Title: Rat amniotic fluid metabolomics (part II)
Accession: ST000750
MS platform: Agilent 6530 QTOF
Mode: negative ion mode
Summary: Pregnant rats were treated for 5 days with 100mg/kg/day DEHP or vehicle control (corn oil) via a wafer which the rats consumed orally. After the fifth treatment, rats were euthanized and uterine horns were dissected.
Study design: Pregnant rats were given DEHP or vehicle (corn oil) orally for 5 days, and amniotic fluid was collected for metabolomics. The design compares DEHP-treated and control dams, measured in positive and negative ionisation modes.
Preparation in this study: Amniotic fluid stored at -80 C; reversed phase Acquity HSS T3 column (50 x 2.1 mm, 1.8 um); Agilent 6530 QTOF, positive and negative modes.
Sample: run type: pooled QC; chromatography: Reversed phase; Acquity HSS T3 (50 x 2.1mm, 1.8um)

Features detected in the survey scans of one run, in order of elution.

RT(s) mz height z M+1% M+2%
1354 560.331 1.6e3 - - -
1354 360.266 1.1e3 - - -
1354 474.207 1.1e3 - - -
1354 487.224 1.0e3 - - -
1354 321.205 4.7e3 1 19 -
1354 383.172 3.4e3 - - -
1354 599.507 3.3e3 1 49 21
1354 382.145 2.7e3 - - -
1354 353.141 2.4e3 - - -
1354 401.150 2.3e3 - - -
1354 313.171 1.8e3 - - -
1354 353.199 1.7e3 - - -
1354 451.166 1.7e3 - - -
1354 519.152 1.5e3 - - -
1354 393.119 1.1e3 - - -
1354 354.151 1.1e3 - - -
1354 464.182 1.0e3 - - -
1354 626.322 9.6e2 - - -
1355 497.254 2.5e3 - - -
1355 794.446 1.2e3 - - -
1355 694.429 4.7e3 1 41 -
1355 585.490 2.5e3 1 41 -
1355 716.426 2.0e3 - - -
1355 493.349 1.1e3 - - -
1356 467.338 1.6e3 - - -
1356 507.149 1.1e3 - - -
1356 309.202 3.7e3 1 23 -
1356 554.330 3.3e3 1 35 -
1356 371.174 3.0e3 - - -
1356 287.222 2.8e3 - - -
1356 439.161 1.9e3 - - -
1356 341.143 1.6e3 - - -
1356 360.118 1.3e3 - - -
1356 464.314 1.3e3 - - -
1356 381.120 1.2e3 - - -
1356 505.348 1.1e3 - - -
1357 379.145 2.5e3 - - -
1357 353.203 1.7e3 - - -
1357 507.146 1.2e3 - - -
1357 182.899 1.2e3 - - -
1357 190.928 1.1e3 - - -
1357 710.376 1.1e3 - - -
1357 260.910 9.6e2 - - -
1357 375.272 3.2e3 1 31 -
1357 455.255 1.5e3 1 37 -
1357 128.880 1.1e3 - - -
1358 518.153 2.0e3 - - -
1358 469.263 1.4e3 - - -
1358 491.363 1.3e3 - - -
1358 394.294 1.2e3 - - -
1358 514.194 9.4e2 - - -
1358 173.927 3.9e3 - - -
1358 512.199 2.0e3 - - -
1358 498.192 1.7e3 - - -
1359 548.296 3.8e3 - - -
1359 370.145 2.3e3 - - -
1359 192.928 2.0e3 - - -
1359 371.234 1.9e3 - - -
1359 834.295 1.4e3 - - -
1359 694.308 1.4e3 - - -
1359 413.260 1.3e3 - - -
1359 231.930 1.1e3 - - -
1359 618.378 9.8e2 - - -
1359 405.300 9.8e2 - - -
1359 698.322 4.8e3 - - -
1359 587.506 4.8e3 1 42 -
1359 654.309 4.0e3 1 44 -
1359 255.232 3.8e3 - - -
1359 573.492 3.7e3 1 45 25
1359 704.338 3.6e3 1 42 -
1359 640.292 2.9e3 - - -
1359 414.171 2.5e3 - - -
1359 766.307 2.4e3 1 46 -
1359 508.336 2.0e3 - - -
1359 341.270 2.0e3 - - -
1359 628.318 1.5e3 - - -
1359 627.326 1.3e3 - - -
1359 538.270 1.2e3 - - -
1359 610.376 1.2e3 - - -
1359 483.313 9.6e2 - - -
1360 439.342 1.4e3 - - -
1360 530.324 1.3e3 - - -
1360 467.139 4.6e3 1 29 -
1360 447.149 3.1e3 - - -
1360 918.584 2.4e3 1 73 -
1360 472.159 2.3e3 - - -
1360 442.183 2.2e3 - - -
1360 531.195 2.2e3 - - -
1360 440.319 2.0e3 - - -
1360 526.179 1.9e3 - - -
1360 796.407 1.7e3 - - -
1360 780.427 1.2e3 - - -
1360 661.156 1.2e3 - - -
1360 543.150 1.2e3 - - -
1360 655.134 1.1e3 - - -
1360 486.178 9.5e2 - - -
1360 463.339 9.4e2 - - -
1361 738.399 5.1e3 - - -
1361 655.470 4.2e3 - - -
1361 299.258 4.0e3 - - -
1361 745.439 3.1e3 1 49 -
1361 593.164 2.3e3 1 33 -
1361 807.410 2.0e3 - - -
1361 482.169 1.9e3 1 41 -
1361 473.160 1.9e3 - - -
1361 729.393 1.2e3 - - -
1361 521.167 1.1e3 - - -
1361 786.398 1.1e3 - - -
1361 542.293 1.0e3 - - -
1361 794.426 9.7e2 - - -
1361 742.435 9.5e2 - - -
1361 715.418 4.6e3 1 46 13
1361 714.398 3.8e3 - - -
1361 453.172 3.6e3 - - -
1361 733.403 3.5e3 - - -
1361 723.372 3.2e3 - - -
1361 826.594 3.2e3 1 53 -
1361 721.437 2.6e3 - - -
1361 425.160 1.8e3 - - -
1361 722.452 1.5e3 - - -
1361 449.154 1.4e3 - - -
1361 756.435 1.4e3 - - -
1361 731.401 1.1e3 - - -
1361 773.398 1.0e3 - - -
1361 135.896 9.4e2 - - -
1362 734.415 3.7e3 - - -
1362 439.208 3.6e3 1 27 -
1362 422.133 3.6e3 - - -
1362 735.415 3.2e3 1 61 -
1362 401.289 3.1e3 1 19 -
1362 690.400 2.5e3 - - -
1362 709.402 2.5e3 - - -
1362 431.106 2.4e3 - - -
1362 490.161 2.3e3 - - -
1362 423.150 1.7e3 - - -
1362 803.407 1.1e3 - - -
1362 707.399 1.0e3 - - -
1362 480.160 1.0e3 - - -
1362 451.164 3.9e3 - - -
1362 441.136 3.4e3 - - -
1362 605.453 3.3e3 - - -
1362 711.412 3.2e3 - - -
1362 710.415 2.8e3 - - -
1362 432.163 2.7e3 - - -
1362 667.420 2.1e3 1 50 -
1362 701.373 1.9e3 - - -
1362 666.395 1.6e3 - - -
1362 687.407 1.5e3 - - -
1362 313.168 1.5e3 - - -
1362 697.434 1.4e3 - - -
1362 569.161 1.4e3 - - -
1362 483.300 1.0e3 - - -
1363 477.179 4.0e3 1 34 -
1363 417.136 3.8e3 - - -
1363 325.239 3.4e3 - - -
1363 452.181 3.3e3 - - -
1363 398.132 3.0e3 - - -
1363 408.160 2.9e3 - - -
1363 380.161 2.9e3 - - -
1363 415.208 2.5e3 - - -
1363 581.453 1.9e3 - - -
1363 471.156 1.8e3 - - -
1363 275.169 1.8e3 - - -
1363 686.413 1.7e3 - - -
1363 431.181 1.6e3 - - -
1363 407.108 1.6e3 - - -
1363 409.102 1.5e3 - - -
1363 431.315 1.4e3 - - -
1363 613.150 1.2e3 - - -
1363 607.137 1.2e3 - - -
1363 539.142 1.0e3 - - -
1363 493.146 9.4e2 - - -
1363 545.169 1.9e3 1 34 -
1363 419.316 1.7e3 1 32 -
1363 469.272 1.5e3 - - -
1363 483.183 1.1e3 - - -
1364 754.485 1.4e3 1 62 -
1364 162.932 1.1e3 - - -
1364 433.332 4.3e3 1 36 -
1364 556.340 1.4e3 - - -
1364 446.210 1.3e3 - - -
1364 115.954 1.3e3 - - -
1364 328.894 1.0e3 - - -
1365 380.272 3.4e3 - - -
1365 310.930 2.5e3 - - -
1365 501.320 1.8e3 - - -
1365 644.395 1.5e3 1 46 -
1365 121.905 1.1e3 - - -
1365 173.925 2.7e3 - - -
1365 804.421 1.6e3 1 61 46
1365 812.461 1.6e3 - - -
1365 498.188 1.5e3 - - -
1365 508.126 1.2e3 - - -
1365 335.221 1.0e3 - - -
1365 300.901 1.0e3 - - -
1366 502.163 3.5e3 1 30 68
1366 516.157 3.2e3 - - -
1366 102.933 2.9e3 - - -
1366 129.937 2.9e3 - - -
1366 102.954 2.4e3 - - -
1366 192.928 2.1e3 - - -
1366 304.913 1.9e3 - - -
1366 506.133 1.7e3 - - -
1366 494.109 1.7e3 - - -
1366 182.899 1.6e3 - - -
1366 159.947 1.5e3 - - -
1366 431.191 1.3e3 - - -
1366 165.895 1.2e3 - - -
1366 281.247 1.1e3 - - -
1366 481.185 1.0e3 - - -
1366 724.441 9.8e2 - - -
1366 492.120 1.6e3 - - -
1366 440.889 1.4e3 - - -
1366 171.138 1.3e3 - - -
1366 316.943 9.8e2 - - -
1366 194.923 9.6e2 - - -
1367 518.153 2.0e3 - - -
1367 488.162 1.6e3 - - -
1367 372.900 1.3e3 - - -
1367 469.160 1.1e3 - - -
1367 539.430 9.4e2 - - -
1367 465.324 3.0e3 - - -
1367 398.234 3.0e3 1 20 -
1367 802.422 2.1e3 1 49 -
1367 474.209 1.4e3 - - -
1367 661.523 1.4e3 - - -
1367 457.143 1.4e3 - - -
1367 460.216 1.3e3 - - -
1367 675.538 1.3e3 - - -
1367 421.328 1.2e3 - - -
1367 740.470 1.1e3 - - -
1367 532.303 9.8e2 - - -
1368 378.917 2.4e3 - - -
1368 481.190 1.1e3 - - -
1368 508.877 1.1e3 - - -
1368 826.475 1.1e3 - - -
1368 110.978 1.0e3 - - -
1368 148.931 1.0e3 - - -
1368 445.332 3.5e3 1 37 -
1368 283.263 3.0e3 1 23 -
1368 692.448 2.4e3 1 47 -
1368 517.159 1.3e3 - - -
1368 226.977 1.1e3 - - -
1369 537.415 1.8e3 1 37 -
1369 779.556 1.7e3 - - -
1369 102.935 2.3e3 - - -
1369 616.396 1.3e3 - - -
1370 385.103 4.3e3 - - -
1370 291.210 3.5e3 1 23 -
1370 370.239 3.1e3 - - -
1370 731.401 3.1e3 - - -
1370 442.166 2.3e3 - - -
1370 942.651 1.9e3 - - -
1370 585.395 1.8e3 - - -
1370 652.401 1.7e3 - - -
1370 406.171 1.2e3 - - -
1370 460.201 1.2e3 - - -
1370 672.419 1.2e3 - - -
1370 721.381 1.1e3 - - -
1370 515.349 1.1e3 - - -
1370 848.653 1.1e3 1 77 -
1370 593.416 1.1e3 - - -
1370 891.620 1.0e3 - - -
1370 275.170 1.0e3 - - -
1370 823.633 4.9e3 1 65 58
1370 511.472 4.6e3 1 33 -
1370 610.391 4.4e3 - - -
1370 669.429 4.1e3 - - -
1370 315.189 4.0e3 - - -
1370 381.106 3.9e3 - - -
1370 412.124 3.8e3 - - -
1370 684.442 3.6e3 - - -
1370 291.209 3.6e3 1 23 -
1370 611.396 3.5e3 1 41 -
1370 722.439 3.4e3 1 56 47
1370 811.677 3.3e3 - - -
1370 670.432 3.2e3 - - -
1370 377.142 3.1e3 - - -
1370 409.167 3.0e3 1 40 -
1370 401.161 3.0e3 1 30 -
1370 418.159 2.8e3 1 34 -
1370 471.146 2.4e3 - - -
1370 941.635 2.3e3 - - -
1370 390.129 2.3e3 - - -
1370 728.391 2.3e3 1 54 -
1370 879.664 2.3e3 1 60 -
1370 504.173 2.2e3 - - -
1370 727.390 1.9e3 - - -
1370 448.153 1.7e3 - - -
1370 708.421 1.6e3 - - -
1370 592.409 1.6e3 - - -
1370 464.183 1.5e3 - - -
1370 947.654 1.5e3 - - -
1370 679.389 1.3e3 - - -
1370 935.619 1.3e3 - - -
1370 659.401 1.3e3 1 59 -
1370 424.149 1.3e3 - - -
1370 135.897 1.3e3 - - -
1370 193.858 1.2e3 - - -
1370 381.430 1.2e3 - - -
1370 736.421 1.1e3 - - -
1370 863.621 1.1e3 - - -
1370 451.165 1.0e3 - - -
1370 686.441 1.0e3 - - -
1370 749.365 9.7e2 1 64 -
1370 931.609 9.6e2 - - -
1371 370.182 3.0e3 - - -
1371 653.392 2.8e3 1 40 36
1371 387.204 2.4e3 - - -
1371 607.468 2.4e3 1 45 -
1371 668.408 2.1e3 - - -
1371 391.136 1.9e3 - - -
1371 449.165 1.7e3 - - -
1371 607.364 1.3e3 - - -
1371 687.417 1.2e3 - - -
1371 459.194 3.6e3 - - -
1371 443.157 2.4e3 - - -
1371 467.371 2.1e3 1 47 -
1371 387.101 1.7e3 - - -
1371 732.412 1.4e3 - - -
1371 799.390 1.4e3 - - -
1371 699.350 1.2e3 - - -
1371 793.375 1.1e3 - - -
1371 465.193 9.7e2 - - -
1372 312.172 4.0e3 - - -
1372 521.166 3.4e3 - - -
1372 515.148 2.3e3 - - -
1372 397.129 1.6e3 - - -
1372 583.136 1.6e3 3 55 -
1372 407.165 1.1e3 - - -
1372 461.126 1.0e3 - - -
1372 511.138 1.0e3 - - -
1372 589.154 2.1e3 - - -
1372 527.182 1.3e3 - - -
1372 747.531 1.1e3 - - -
1373 373.236 3.9e3 - - -
1373 473.155 1.8e3 - - -
1373 481.186 1.1e3 - - -
1373 514.194 1.0e3 - - -
1373 375.312 9.4e2 - - -
1373 651.537 2.3e3 - - -
1373 363.210 1.2e3 - - -
1373 445.327 1.2e3 - - -
1373 651.132 1.1e3 - - -
1373 440.891 9.5e2 - - -
1374 664.437 2.4e3 - - -
1374 102.944 2.0e3 - - -
1374 641.414 1.5e3 - - -
1374 284.264 1.3e3 - - -
1374 463.284 1.2e3 - - -
1374 423.345 1.0e3 - - -
1374 267.232 3.7e3 1 20 -
1374 447.347 1.9e3 1 40 -
1374 559.469 1.9e3 - - -
1374 613.522 1.8e3 - - -
1374 629.389 1.4e3 1 44 77
1374 689.431 1.3e3 - - -
1374 446.205 1.3e3 - - -
1374 705.421 1.1e3 - - -
1375 665.433 5.2e3 1 50 41
1375 417.222 5.1e3 - - -
1375 410.175 5.0e3 - - -
1375 690.452 4.9e3 1 54 -
1375 647.451 3.9e3 1 45 -
1375 655.402 3.8e3 1 38 71
1375 411.118 3.8e3 - - -
1375 401.170 2.8e3 - - -
1375 715.445 2.8e3 1 40 -
1375 646.424 2.6e3 - - -
1375 402.154 2.2e3 - - -
1375 468.181 2.0e3 - - -
1375 426.173 2.0e3 - - -
1375 497.164 1.9e3 - - -
1375 616.522 1.9e3 - - -
1375 541.162 1.7e3 - - -
1375 515.137 1.6e3 - - -
1375 615.166 1.6e3 - - -
1375 621.435 1.6e3 - - -
1375 413.118 1.5e3 - - -
1375 427.179 1.4e3 - - -
1375 563.502 1.3e3 - - -
1375 901.681 1.2e3 - - -
1375 748.455 1.2e3 - - -
1375 752.402 1.2e3 - - -
1375 722.460 1.2e3 - - -
1375 711.454 1.1e3 - - -
1375 396.193 1.1e3 - - -
1375 668.426 1.1e3 1 58 -
1375 486.206 1.0e3 - - -
1375 553.193 1.0e3 - - -
1375 659.397 9.6e2 - - -
1375 403.305 3.6e3 - - -
1375 547.181 3.3e3 - - -
1375 395.275 2.8e3 - - -
1375 423.146 2.1e3 - - -
1375 418.219 1.7e3 - - -
1375 609.150 1.4e3 - - -
1375 475.184 1.2e3 - - -
1376 503.181 1.4e3 - - -
1376 474.199 1.2e3 - - -
